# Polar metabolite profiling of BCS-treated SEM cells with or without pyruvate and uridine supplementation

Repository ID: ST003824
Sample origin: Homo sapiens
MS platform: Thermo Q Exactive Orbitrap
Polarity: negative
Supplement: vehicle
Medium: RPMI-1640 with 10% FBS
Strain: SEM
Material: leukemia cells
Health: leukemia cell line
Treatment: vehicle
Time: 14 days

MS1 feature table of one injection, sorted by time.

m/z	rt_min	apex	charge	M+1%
379.068	9.44	1.2e5	-	-
201.021	9.46	5.2e5	-	-
543.060	9.46	1.8e5	-	-
291.008	9.46	1.5e5	-	-
501.216	9.46	1.3e5	-	-
241.217	9.46	1.1e5	-	-
249.171	9.46	1.0e5	-	-
365.994	9.46	1.0e5	-	-
581.017	9.48	6.5e4	1	36
407.012	9.49	1.1e6	-	-
392.052	9.49	8.8e5	-	-
188.056	9.49	7.7e5	-	-
119.035	9.49	6.7e5	-	-
80.965	9.49	5.7e5	-	-
390.035	9.49	5.7e5	-	-
277.056	9.49	5.7e5	1	25
408.060	9.49	5.4e5	-	-
254.991	9.49	4.1e5	-	-
361.022	9.49	3.4e5	-	-
392.064	9.49	2.8e5	-	-
390.048	9.49	2.7e5	-	-
98.967	9.49	2.5e5	-	-
154.015	9.49	2.3e5	-	-
278.998	9.49	2.2e5	-	-
551.068	9.49	1.9e5	-	-
595.011	9.49	1.5e5	-	-
231.972	9.49	1.3e5	-	-
461.074	9.49	1.2e5	1	16
426.936	9.49	1.2e5	-	-
349.058	9.49	9.7e4	-	-
427.990	9.49	8.5e4	-	-
590.029	9.49	7.8e4	-	-
563.949	9.49	7.4e4	-	-
307.212	9.49	7.4e4	-	-
317.032	9.49	7.3e4	-	-
330.980	9.49	7.2e4	-	-
353.008	9.51	2.7e5	1	9
223.028	9.51	2.5e5	-	-
262.017	9.51	2.1e5	1	7
389.034	9.51	1.9e5	-	-
